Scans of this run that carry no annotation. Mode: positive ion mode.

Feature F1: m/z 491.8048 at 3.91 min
(133.0895,999);(89.0628,848);(177.1168,543);(144.0810,281);(221.1442,156);(102.0706,132);(124.0843,110);(166.0944,94);(80.0564,78);(178.1203,71);(120.0852,67);(73.0303,66);(87.0467,64);(134.0922,63);(131.0738,59);(122.0674,48)

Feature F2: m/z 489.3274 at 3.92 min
(133.0896,999);(89.0621,917);(177.1165,510);(144.0807,210);(124.0846,194);(102.0692,154);(221.1441,144);(120.0830,127);(87.0467,81);(131.0738,76);(166.0956,76);(146.0974,64);(155.1040,61);(185.1685,60);(134.0928,56);(233.0749,56);(122.0671,49);(129.1048,49);(261.1323,44);(481.2707,43);(159.1004,42);(309.1990,42)

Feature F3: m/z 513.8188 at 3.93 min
(133.0895,999);(89.0624,737);(177.1171,508);(144.0809,252);(166.0945,133);(221.1446,125);(102.0709,113);(124.0836,95);(155.1035,68);(87.0467,61);(131.0733,60);(134.0932,57);(188.1080,52);(73.0307,45);(146.0978,43);(80.0570,42);(178.1209,42);(90.0661,41)

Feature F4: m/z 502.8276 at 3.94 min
(133.0896,999);(89.0626,828);(177.1168,432);(102.0702,193);(124.0843,139);(144.0804,107);(87.0464,98);(73.0309,89);(80.0565,86);(221.1445,74);(134.0927,62);(155.1043,58);(146.0976,56);(166.0937,43)

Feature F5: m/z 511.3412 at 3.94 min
(133.0896,999);(89.0623,777);(177.1170,547);(144.0809,286);(102.0706,157);(221.1447,142);(124.0844,140);(166.0945,126);(131.0737,81);(87.0465,79);(155.1039,64);(134.0937,61);(80.0569,49);(188.1085,49);(73.0310,47);(146.0974,45)

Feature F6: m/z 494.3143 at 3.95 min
(133.0893,999);(89.0624,771);(102.0719,349);(124.0850,302);(177.1184,208);(80.0569,184);(73.0311,155);(87.0466,144);(155.1027,117);(146.0980,73);(221.1456,64);(134.0925,53);(90.0657,52);(492.3150,44);(86.0994,43);(110.0756,41)

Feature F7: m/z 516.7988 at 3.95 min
(516.7976,999);(133.0895,210);(89.0628,150);(177.1167,110);(144.0809,85);(166.0946,55);(221.1449,49);(134.0930,31);(513.7887,31);(188.1102,18);(514.2929,15);(178.1196,14);(287.1529,12);(331.1843,11);(124.0842,11);(513.2873,10);(87.0473,9)

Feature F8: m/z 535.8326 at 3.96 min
(133.0898,999);(89.0624,626);(177.1170,564);(144.0810,331);(166.0946,199);(221.1443,167);(102.0706,110);(124.0841,110);(188.1084,82);(155.1035,81);(134.0932,63);(87.0471,62);(131.0743,57);(178.1210,55);(265.1714,47);(80.0572,43)

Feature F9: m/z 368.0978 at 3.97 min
(184.0478,999);(152.0748,960);(92.0522,846);(122.0636,592);(368.0979,324);(185.0546,225);(138.0587,167);(153.0792,88);(335.1150,75);(320.0929,68);(137.0508,60);(154.0358,56);(186.0443,53);(123.0680,53);(334.1061,46);(93.0551,43)

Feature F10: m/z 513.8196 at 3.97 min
(89.0625,999);(133.0895,993);(177.1168,350);(102.0706,347);(124.0839,261);(80.0570,184);(73.0310,183);(87.0466,125);(134.0927,74);(131.0743,55);(155.1030,55);(146.0975,48)

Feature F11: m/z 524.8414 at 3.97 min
(133.0897,999);(89.0625,726);(177.1170,451);(102.0702,158);(144.0810,125);(124.0840,122);(155.1034,92);(87.0470,85);(221.1456,81);(166.0944,71);(146.0988,70);(80.0572,70);(134.0925,64);(73.0312,58);(131.0749,42)

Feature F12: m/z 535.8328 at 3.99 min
(133.0898,999);(89.0626,706);(177.1174,494);(144.0810,260);(166.0947,157);(221.1441,128);(102.0710,100);(124.0841,83);(134.0930,57);(188.1082,54);(80.0571,52);(87.0471,50);(178.1203,48);(155.1038,47);(131.0737,44)

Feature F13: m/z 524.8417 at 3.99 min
(133.0899,999);(89.0624,722);(177.1172,417);(102.0713,154);(144.0809,134);(124.0838,115);(80.0567,82);(87.0460,80);(221.1447,79);(146.0983,76);(155.1034,67);(131.0726,67);(134.0929,58);(166.0959,44);(111.0756,43);(73.0297,41);(178.1192,41)

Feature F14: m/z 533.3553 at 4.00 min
(133.0896,999);(89.0625,555);(177.1171,423);(144.0808,216);(124.0842,118);(221.1440,109);(102.0705,97);(166.0945,95);(87.0475,78);(155.1034,70);(131.0744,57);(265.1721,56);(188.1089,49);(134.0935,47);(146.0975,45)

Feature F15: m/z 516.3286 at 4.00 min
(133.0899,999);(89.0626,993);(124.0841,386);(102.0710,337);(177.1189,236);(73.0315,176);(87.0479,151);(80.0577,122);(146.0992,114);(134.0936,105);(178.1202,76);(136.0804,71);(221.1442,69);(481.2727,65);(86.0985,59);(120.0833,56);(72.0825,56);(166.0931,54);(330.1655,52);(240.1221,51);(199.1329,51);(129.1057,49);(159.1015,45);(156.0805,45);(513.2277,44);(173.0961,44);(90.0662,43);(513.3211,43)

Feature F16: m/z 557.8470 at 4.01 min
(133.0900,999);(89.0626,704);(177.1172,570);(144.0811,342);(166.0946,202);(221.1444,171);(124.0845,99);(102.0705,97);(134.0932,85);(155.1035,82);(87.0468,77);(188.1078,76);(178.1214,61);(131.0738,55);(80.0567,45);(265.1711,45);(73.0312,41);(90.0663,40)

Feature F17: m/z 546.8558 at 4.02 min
(133.0897,999);(89.0624,636);(177.1171,417);(102.0706,131);(124.0841,121);(155.1039,98);(144.0802,98);(221.1445,80);(80.0571,71);(87.0467,69);(134.0933,57);(146.0980,56);(166.0941,53);(73.0308,48)

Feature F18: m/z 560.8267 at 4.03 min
(560.8259,999);(133.0897,186);(89.0625,134);(177.1173,110);(144.0810,104);(166.0946,52);(221.1449,41);(188.1085,32);(557.8174,22);(134.0928,19);(178.1216,14);(131.0752,13);(331.1812,12);(435.2310,11);(265.1732,10);(122.0676,10);(309.1994,9)

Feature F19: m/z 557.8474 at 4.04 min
(133.0898,999);(89.0627,761);(177.1174,453);(124.0841,209);(102.0706,207);(144.0814,144);(166.0957,101);(87.0467,97);(80.0572,83);(155.1045,82);(221.1451,79);(73.0308,68);(146.0984,66);(134.0941,66);(188.1083,64);(131.0739,63)

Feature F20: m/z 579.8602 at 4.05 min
(133.0899,999);(177.1175,591);(89.0627,552);(144.0811,350);(166.0949,235);(221.1450,171);(155.1035,104);(124.0844,97);(102.0708,91);(188.1090,88);(134.0930,78);(87.0469,75);(131.0742,58);(178.1208,58);(210.1217,51);(175.1023,47);(265.1721,46)

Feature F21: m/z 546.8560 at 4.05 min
(133.0888,999);(89.0624,950);(177.1184,573);(87.0458,171);(102.0701,163);(129.1064,157);(84.0838,147);(155.1046,133);(124.0858,128);(144.0842,119);(73.0309,96);(221.1451,96);(136.0816,90);(80.0565,89);(261.1362,85);(131.0740,84);(110.0738,77);(349.1895,75);(134.0955,74);(166.0967,71);(86.0983,67);(111.0759,63);(73.0668,61);(122.0645,58);(479.2527,56);(393.2204,55);(103.0414,54);(117.0951,53)

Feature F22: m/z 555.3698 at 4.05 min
(133.0901,999);(89.0628,761);(177.1172,406);(124.0841,215);(102.0706,166);(87.0468,162);(144.0815,156);(166.0944,124);(80.0569,108);(221.1460,94);(131.0739,82);(155.1024,80);(129.1062,71);(146.0985,56);(73.0311,52);(120.0823,49);(210.1207,45);(159.0977,41)

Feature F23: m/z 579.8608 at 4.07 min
(133.0898,999);(89.0628,562);(177.1176,530);(144.0814,286);(166.0952,171);(221.1443,144);(124.0847,104);(188.1091,99);(134.0934,88);(102.0704,76);(131.0738,70);(87.0472,66);(146.0982,63);(155.1041,61);(265.1718,59);(178.1206,56);(175.1028,44);(73.0311,41)

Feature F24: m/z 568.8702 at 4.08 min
(133.0900,999);(89.0624,696);(177.1173,435);(124.0841,187);(102.0706,175);(87.0463,131);(221.1445,128);(144.0807,119);(155.1036,97);(80.0566,81);(131.0738,70);(134.0926,57);(129.1072,55);(146.0971,54);(120.0822,48);(175.0994,47);(73.0306,47);(166.0945,45);(86.0988,44);(90.0640,42);(84.0838,42);(178.1216,40)

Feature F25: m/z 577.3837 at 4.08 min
(133.0900,999);(89.0628,795);(177.1178,590);(144.0818,293);(221.1457,170);(102.0713,157);(124.0839,142);(166.0947,133);(87.0471,123);(80.0572,100);(155.1042,93);(131.0746,69);(134.0930,64);(188.1107,56);(146.0996,42)

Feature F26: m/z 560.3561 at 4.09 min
(133.0907,999);(89.0633,652);(177.1156,337);(80.0587,276);(263.1465,210);(102.0707,207);(315.1821,207);(124.0828,198);(129.1053,190);(120.0845,158);(87.0457,120);(86.1015,117);(437.2448,108);(532.6299,100);(525.3062,94);(84.0832,87);(134.0942,81);(244.1371,81);(73.0297,80);(393.2330,73);(155.1052,69);(157.1363,68);(159.1016,68);(132.1078,67);(350.1971,65);(316.1842,63);(530.6179,63);(532.9728,61)

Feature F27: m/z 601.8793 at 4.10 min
(133.0909,999);(177.1187,576);(89.0633,567);(144.0827,299);(166.0957,183);(221.1467,171);(102.0716,117);(124.0854,107);(188.1099,95);(155.1048,81);(134.0947,72);(87.0476,72);(131.0751,60);(178.1227,58);(175.1023,58);(265.1741,55);(146.0994,45);(210.1250,42)

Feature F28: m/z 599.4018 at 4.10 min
(133.0912,999);(89.0633,694);(177.1189,527);(144.0824,296);(221.1470,190);(166.0963,167);(102.0713,119);(155.1049,108);(124.0857,102);(188.1096,74);(87.0476,71);(346.1916,70);(131.0757,67);(134.0943,66);(178.1220,55);(80.0578,55);(345.1870,52);(344.1831,48);(265.1739,46);(347.1914,43);(596.3628,42)

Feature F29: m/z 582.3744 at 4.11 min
(133.0910,999);(89.0631,747);(177.1200,336);(102.0716,303);(124.0854,222);(155.1041,134);(73.0317,116);(343.1783,110);(146.0988,93);(87.0482,90);(252.1892,59);(129.1044,52);(80.0569,51);(144.0831,50);(131.0744,50);(178.1225,46)

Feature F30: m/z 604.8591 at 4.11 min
(604.8582,999);(133.0913,551);(89.0636,277);(177.1191,241);(144.0827,204);(166.0961,106);(221.1467,81);(343.1772,66);(124.0853,65);(188.1099,62);(102.0716,56);(134.0948,40);(601.8547,34);(87.0464,30);(422.2545,30);(331.1849,29);(210.1234,28);(122.0677,28);(439.2823,27);(265.1771,27);(131.0756,27);(120.0856,26);(591.3404,26);(271.0697,23);(111.0772,22);(435.2347,22)

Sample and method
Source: Homo sapiens
Acquired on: maXis
Preparation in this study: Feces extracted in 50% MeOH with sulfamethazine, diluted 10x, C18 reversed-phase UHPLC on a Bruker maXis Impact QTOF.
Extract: 50% methanol
Material: feces
Clinical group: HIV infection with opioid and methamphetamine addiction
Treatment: with buffer
Method: C18 RP-UHPLC, Bruker maXis Impact
Title: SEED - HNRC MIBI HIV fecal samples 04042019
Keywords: CMI, SEED, HIV, fecal, Human
MassIVE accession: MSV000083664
